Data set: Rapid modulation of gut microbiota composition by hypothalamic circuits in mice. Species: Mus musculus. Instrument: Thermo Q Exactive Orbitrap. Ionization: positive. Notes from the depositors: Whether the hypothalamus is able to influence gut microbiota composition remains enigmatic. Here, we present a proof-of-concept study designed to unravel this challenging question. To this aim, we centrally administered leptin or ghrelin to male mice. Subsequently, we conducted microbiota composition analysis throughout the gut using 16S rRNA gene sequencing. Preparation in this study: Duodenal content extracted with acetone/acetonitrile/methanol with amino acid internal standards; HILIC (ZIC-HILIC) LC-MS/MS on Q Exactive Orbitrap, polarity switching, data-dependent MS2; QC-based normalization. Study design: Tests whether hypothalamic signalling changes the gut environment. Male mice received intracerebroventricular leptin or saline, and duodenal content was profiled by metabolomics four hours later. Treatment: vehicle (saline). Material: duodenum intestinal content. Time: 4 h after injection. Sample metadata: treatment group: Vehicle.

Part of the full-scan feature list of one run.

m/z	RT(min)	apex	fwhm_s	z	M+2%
435.190	2.35	8.0e5	13	-	-
261.144	2.35	6.4e5	13	-	-
385.244	2.35	5.9e5	26	1	-
496.312	2.35	2.6e5	16	1	-
314.171	2.35	2.1e5	13	-	-
330.202	2.35	2.1e5	16	-	-
282.119	2.35	2.0e5	13	-	-
387.085	2.35	1.8e5	13	-	-
482.329	2.35	1.6e5	13	-	-
126.091	2.35	1.5e5	13	-	-
329.152	2.35	1.5e5	20	-	-
145.097	2.35	1.3e5	26	-	-
200.092	2.35	1.2e5	16	-	-
188.139	2.35	1.1e5	13	-	-
555.349	2.35	8.8e4	26	-	-
186.076	2.35	8.7e4	20	-	-
218.102	2.35	8.4e4	13	-	-
277.085	2.35	7.0e4	29	-	-
243.170	2.35	6.1e4	20	-	-
263.106	2.35	6.1e4	23	-	-
836.543	2.41	1.4e6	16	1	-
258.145	2.41	7.2e5	13	-	-
162.076	2.41	6.7e5	13	-	-
357.213	2.41	6.4e5	20	1	-
340.230	2.41	6.1e5	13	-	-
445.265	2.41	4.4e5	10	-	-
176.092	2.41	4.0e5	13	-	-
272.160	2.41	3.3e5	16	-	-
259.129	2.41	3.0e5	13	-	-
392.191	2.41	2.7e5	13	-	-
431.250	2.41	2.6e5	20	-	-
427.255	2.41	2.2e5	16	-	-
370.059	2.41	2.0e5	13	-	-
812.543	2.41	1.9e5	16	1	-
144.065	2.41	1.8e5	26	-	-
264.144	2.41	1.5e5	23	-	-
366.175	2.41	1.3e5	10	-	-
353.032	2.41	1.3e5	13	-	-
126.055	2.41	1.2e5	85	-	-
385.272	2.41	1.1e5	20	-	-
417.234	2.41	9.5e4	16	-	-
514.322	2.41	9.4e4	20	-	-
394.196	2.41	8.9e4	16	-	-
834.527	2.41	8.9e4	13	-	-
234.079	2.41	8.6e4	20	-	-
134.081	2.41	7.5e4	43	-	-
448.253	2.41	6.5e4	36	-	-
246.133	2.41	3.7e4	16	-	-
359.192	2.46	9.8e5	13	1	-
161.092	2.46	6.0e5	16	-	-
399.260	2.46	5.2e5	16	1	-
486.292	2.46	3.6e5	13	-	-
376.218	2.46	2.9e5	13	-	-
180.088	2.46	2.2e5	13	-	-
297.144	2.46	4.5e4	29	-	-
256.129	2.52	1.0e6	16	-	-
123.085	2.52	9.7e5	13	-	-
232.129	2.52	2.1e5	13	-	-
388.153	2.52	1.8e5	16	-	-
276.144	2.52	1.6e5	20	-	-
295.129	2.52	1.4e5	10	-	-
182.081	2.52	9.0e4	20	-	-
450.270	2.52	8.3e4	20	-	-
557.361	2.52	8.3e4	13	-	-
106.052	2.52	7.0e4	49	-	-
544.313	2.52	6.3e4	30	-	-
95.057	2.52	4.7e4	33	-	-
80.037	2.52	3.7e4	72	-	-
74.096	2.57	9.2e5	105	-	-
253.093	2.57	6.4e5	10	-	-
484.313	2.57	6.3e5	13	1	-
133.097	2.57	5.5e5	10	-	-
147.076	2.57	4.8e5	13	-	-
529.294	2.57	4.2e5	13	1	-
185.092	2.57	3.4e5	16	-	-
313.139	2.57	3.3e5	10	-	-
129.066	2.57	3.0e5	16	-	-
286.176	2.57	2.4e5	13	-	-
540.338	2.57	2.3e5	16	1	-
284.160	2.57	2.1e5	20	-	-
337.273	2.57	1.8e5	26	-	-
770.568	2.57	1.5e5	16	1	-
434.237	2.57	1.5e5	13	-	-
199.108	2.57	1.3e5	23	-	-
461.260	2.57	1.0e5	26	-	-
223.169	2.57	9.2e4	20	-	-
198.076	2.57	8.4e4	13	-	-
251.102	2.57	7.9e4	19	-	-
246.097	2.57	7.8e4	29	-	-
339.288	2.57	6.1e4	20	-	-
235.074	2.57	4.2e4	20	-	-
282.279	2.57	3.8e4	36	-	-
178.123	2.57	3.6e4	72	-	-
89.071	2.57	3.3e4	46	-	-
788.543	2.62	9.6e5	16	1	-
146.027	2.62	8.2e5	16	-	-
202.107	2.62	6.4e5	23	1	-
790.558	2.62	4.9e5	16	1	25
371.228	2.62	4.5e5	23	1	-
176.074	2.62	4.4e5	13	-	-
